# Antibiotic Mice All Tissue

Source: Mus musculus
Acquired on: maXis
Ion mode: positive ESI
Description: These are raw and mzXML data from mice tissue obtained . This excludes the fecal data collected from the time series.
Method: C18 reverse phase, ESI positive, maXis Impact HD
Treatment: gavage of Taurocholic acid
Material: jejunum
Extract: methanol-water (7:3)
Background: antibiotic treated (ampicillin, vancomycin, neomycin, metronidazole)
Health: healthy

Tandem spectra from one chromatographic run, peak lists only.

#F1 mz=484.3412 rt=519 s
98.9823 47
127.0131 32
155.0089 61
183.0388 100
184.0408 5
201.0500 11
202.0645 5
341.3031 87
342.2465 5
342.3116 25

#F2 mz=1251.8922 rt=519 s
184.0706 80
780.5008 26
780.5481 27
781.5253 43
782.5664 92
783.5647 45
784.5822 100
785.5666 48
786.4942 12
786.5955 13

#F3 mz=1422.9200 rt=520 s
489.1517 11
489.3102 100
490.1815 4
490.2537 6
490.3171 27
491.3203 5
491.3550 3
955.6358 8
956.6406 3

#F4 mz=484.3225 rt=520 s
98.9823 36
127.0160 33
155.0079 57
183.0386 100
184.0451 12
201.0513 12
341.2603 34
341.3019 82
342.2694 11
342.3015 23

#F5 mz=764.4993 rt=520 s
184.0716 100
185.0719 32
186.0337 6
186.0726 15
274.0495 5
623.3187 6
623.4952 10
624.4122 5
624.5467 5
760.5943 5

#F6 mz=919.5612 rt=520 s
169.0102 13
169.0252 22
183.0398 100
184.0454 14
201.0527 13
341.3057 61
449.2976 29
489.2206 24
489.2956 58
490.2964 13

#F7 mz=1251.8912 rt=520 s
184.0498 46
184.0721 53
780.5515 44
781.5544 56
781.6039 52
782.4904 46
782.5767 100
783.5807 47
784.5217 38
784.6046 72

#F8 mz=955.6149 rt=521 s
489.2279 46
489.2914 100
490.2323 10
490.2955 23
491.2958 4

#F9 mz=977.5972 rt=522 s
183.0383 3
341.2976 4
449.3037 4
489.2433 4
489.2840 5
511.2202 68
511.2717 100
512.2756 24
513.2779 6
977.5995 3

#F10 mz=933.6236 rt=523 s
155.0049 5
183.0436 100
184.0479 6
201.0555 14
341.3080 94
342.3133 21
343.3108 5
449.2108 8
449.3047 61
450.3063 15

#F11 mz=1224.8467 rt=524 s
184.0710 39
758.4862 13
758.5664 100
759.5686 48
760.5706 10

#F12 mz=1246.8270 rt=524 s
184.0725 27
780.5405 100
781.5543 49
782.5692 59
783.5561 23
784.5187 13
784.5915 17
785.5524 4

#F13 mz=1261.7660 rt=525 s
186.0647 5
204.0752 20
366.1290 100
367.1245 18

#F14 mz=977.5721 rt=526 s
183.0446 9
449.3256 7
511.1469 25
511.1860 27
511.2322 56
511.2916 100
512.1635 8
512.2039 7
512.3089 29
512.3739 12

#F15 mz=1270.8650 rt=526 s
184.0727 18
802.5264 20
804.4435 23
804.5439 100
805.4335 13
805.4851 20
805.5484 53
806.4812 22
806.5601 70
807.5701 32

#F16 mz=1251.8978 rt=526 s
184.0701 70
780.5447 24
781.4800 14
781.5512 38
782.5670 100
783.4998 18
783.5670 57
784.4875 16
784.5807 75
785.5949 28

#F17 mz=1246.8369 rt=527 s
184.0631 20
721.4794 3
780.5474 100
781.5454 55
782.5524 51
783.4883 5
783.5645 18
784.4745 6
784.5711 14
785.5573 3

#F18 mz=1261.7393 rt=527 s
186.0758 7
204.0863 14
366.0001 4
366.1429 100
367.0953 6
367.1473 15
368.1458 4

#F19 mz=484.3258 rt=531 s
98.9821 55
127.0117 29
154.9841 20
155.0068 100
183.0415 86
201.0363 16
341.2933 65
342.2614 16
342.2958 19
342.3181 18

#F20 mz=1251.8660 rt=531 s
184.0708 99
780.5415 24
781.4739 18
781.5326 27
782.5604 100
783.4219 6
783.5498 61
784.5641 68
785.5820 29
786.5274 12

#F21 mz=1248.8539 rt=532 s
184.0573 58
184.0747 63
780.4888 69
780.5511 99
781.4965 38
782.5013 84
782.5773 100
783.5284 41
784.5297 38
784.5823 53

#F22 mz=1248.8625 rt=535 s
184.0696 61
780.4731 14
780.5284 38
781.4457 8
781.5204 21
782.5461 100
783.4337 8
783.5504 34
784.5584 41
785.5718 14

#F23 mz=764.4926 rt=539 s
86.0959 4
155.0128 4
184.0735 100
185.0275 3
185.0736 16
186.0738 10
623.4169 4
623.5192 6
624.5106 4

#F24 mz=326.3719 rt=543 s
184.2040 11
185.2045 3
186.2197 100
187.2228 12
326.3747 87

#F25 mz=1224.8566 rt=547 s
184.0707 89
185.0681 3
756.5340 5
758.4628 11
758.5501 100
759.4515 4
759.5590 47
760.4499 4
760.5590 17
761.5688 9

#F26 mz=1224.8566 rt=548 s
184.0704 90
185.0806 4
758.5553 100
759.5594 46
760.5726 19
761.5540 7

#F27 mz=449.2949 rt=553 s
81.0674 9
98.9504 6
98.9832 46
113.0033 6
121.1015 8
123.1140 6
149.1337 6
155.0094 100
183.0411 33
447.2792 13

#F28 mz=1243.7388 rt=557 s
184.0689 3
186.0744 9
204.0836 27
205.0857 3
366.1379 100
367.1400 13
368.1418 4
780.5607 4

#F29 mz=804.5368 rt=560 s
146.9781 28
184.0698 100
337.2633 6
599.4900 5
619.4588 4
621.4755 11
622.4718 9
623.4856 5
745.4589 10
747.4671 9

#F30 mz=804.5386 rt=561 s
86.0953 5
146.9803 45
184.0705 100
621.4721 30
622.4890 11
623.4899 11
745.4733 18
746.4673 6
747.4788 7
804.5362 18

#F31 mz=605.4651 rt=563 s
109.0826 4
139.1091 4
161.1013 5
163.0743 4
255.2209 5
307.2171 55
308.2206 11
321.2336 54
322.2374 8
605.4666 100

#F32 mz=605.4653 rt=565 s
107.0805 6
123.1148 5
161.1335 6
181.1457 5
307.1580 6
307.2151 55
321.2288 22
322.2482 6
425.3214 5
605.4652 100

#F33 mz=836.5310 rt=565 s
184.0695 100
185.0799 6
335.2487 11
337.2191 6
337.2679 33
338.2862 6
385.2753 21
505.2437 7
576.4775 6
651.5410 6

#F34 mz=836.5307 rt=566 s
145.0977 6
184.0708 100
185.0770 14
335.2569 12
337.2667 38
339.2808 7
385.2638 20
386.2723 8
455.2171 4
651.5295 6

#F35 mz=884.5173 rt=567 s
87.0422 7
119.0843 6
183.1153 8
266.9885 6
283.9992 20
305.9791 28
306.9767 12
311.2309 7
385.2673 100
386.2747 23

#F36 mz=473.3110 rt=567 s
229.0915 4
249.0635 63
250.0642 16
305.1230 100
306.1312 18
361.1158 6
361.1859 100
362.1908 21
363.1985 9
417.2510 11

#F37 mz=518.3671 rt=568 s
249.0589 7
305.0931 5
305.1254 59
306.1125 8
361.1860 100
362.1888 24
417.2495 54
418.2468 9
419.2493 5
473.3062 13

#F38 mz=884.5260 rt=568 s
203.1772 10
227.1809 8
283.0313 9
283.9934 10
305.9760 12
306.9791 7
385.2284 10
385.2689 100
386.2718 20
413.2704 7

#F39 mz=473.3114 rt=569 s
147.1155 5
173.0292 4
249.0633 80
250.0685 8
305.1266 96
306.1292 17
361.1870 100
362.1899 22
417.2570 4
418.2509 5

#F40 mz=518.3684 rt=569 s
184.0766 5
264.2572 5
305.1271 25
306.1136 7
361.1861 100
362.1985 12
417.2447 17
419.2617 5
473.3147 14
474.2967 6

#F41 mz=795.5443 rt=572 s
126.0205 83
161.1326 12
184.0690 70
337.2430 26
355.2589 12
356.2568 13
462.2579 64
463.2633 38
480.2688 100
481.2750 30

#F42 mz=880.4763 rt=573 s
121.1019 7
133.1001 11
155.0119 7
268.0023 13
283.9940 16
305.9800 26
337.2639 8
385.2666 100
386.2722 7
562.1899 7

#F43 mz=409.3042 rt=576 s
123.0785 13
135.1157 8
137.0619 10
150.0657 13
151.0735 100
165.0913 11
189.0903 30
191.1050 26
192.1082 9
203.1078 21

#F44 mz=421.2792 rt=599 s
251.0770 100
252.0805 17
308.1469 4
309.1530 11
321.1589 8
350.1939 4
351.2052 3

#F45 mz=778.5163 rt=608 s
117.0709 6
121.0975 5
146.9824 5
184.0355 5
184.0697 100
337.2720 23
338.2714 13
339.2790 5
599.4916 7
617.4975 6

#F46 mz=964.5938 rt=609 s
261.2164 11
263.2319 11
337.2671 30
338.2773 40
339.2754 23
600.4911 21
601.5005 15
619.5146 16
683.3512 8
964.5935 100

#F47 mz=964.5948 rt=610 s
261.2177 10
262.2139 10
263.2332 11
337.2683 81
338.2714 54
339.2771 19
340.2809 11
619.4716 14
619.5124 23
964.5901 100

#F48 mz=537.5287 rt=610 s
149.1302 5
190.1670 5
254.2473 4
281.2705 11
282.2752 100
283.2767 26
284.2769 5
299.2935 12

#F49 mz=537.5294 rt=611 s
109.1044 3
201.1649 3
223.9796 3
254.2421 9
256.9565 3
281.2899 12
282.2238 4
282.2752 100
283.2796 20
299.3024 14

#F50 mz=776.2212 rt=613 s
184.0724 20
223.0628 43
285.0064 20
299.0597 52
355.0647 100
356.0686 28
357.0656 24
359.0232 41
360.0197 20
371.0957 41

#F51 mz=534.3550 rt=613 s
123.1201 3
147.1186 4
265.1807 5
281.2863 14
282.2753 100
283.2815 4
299.3017 18
370.2673 4
426.7862 4

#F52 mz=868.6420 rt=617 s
109.1022 8
115.0720 15
117.0875 11
157.1182 25
175.1309 22
233.1701 16
291.2094 12
385.2681 100
386.2713 24
866.6478 11

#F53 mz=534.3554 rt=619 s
208.8809 3
236.2342 6
281.2894 13
282.2765 100
283.2694 3
299.2202 4
299.3049 16
381.7995 3

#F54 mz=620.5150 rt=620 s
111.0799 21
264.2410 24
292.9183 23
353.9520 22
393.9616 42
455.9929 24
477.9805 40
539.9961 100
541.0020 25
558.0109 77

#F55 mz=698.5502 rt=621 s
135.1122 7
184.0710 6
252.2645 9
264.2651 100
265.2680 33
272.2503 6
282.2758 14
518.4911 14
520.4978 7
698.5569 7

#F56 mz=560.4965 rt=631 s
131.0836 6
252.2628 11
262.2510 64
263.2521 15
264.2638 100
265.2697 19
266.2639 9
280.2613 12
282.2736 29
283.2847 5

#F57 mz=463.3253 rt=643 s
183.0625 5
239.0355 6
239.0809 17
251.0789 100
252.0827 14
294.1256 5
350.1924 13
351.2010 19
352.2049 5
363.2095 15

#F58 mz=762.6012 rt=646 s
184.0702 100
185.0776 20
264.2667 17
282.2738 32
283.2777 18
300.2851 39
564.5316 20
582.5463 55
600.5491 22
625.5050 16

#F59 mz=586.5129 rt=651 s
146.1060 7
147.1161 9
164.9185 9
166.9184 6
201.0582 5
252.2675 10
264.2114 12
264.2643 100
265.2704 14
282.2765 21

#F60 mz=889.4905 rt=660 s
176.9892 6
195.0026 7
385.2687 6
407.2579 6
425.2650 11
487.2162 21
505.1502 6
505.2316 100
506.2373 25
889.5008 35
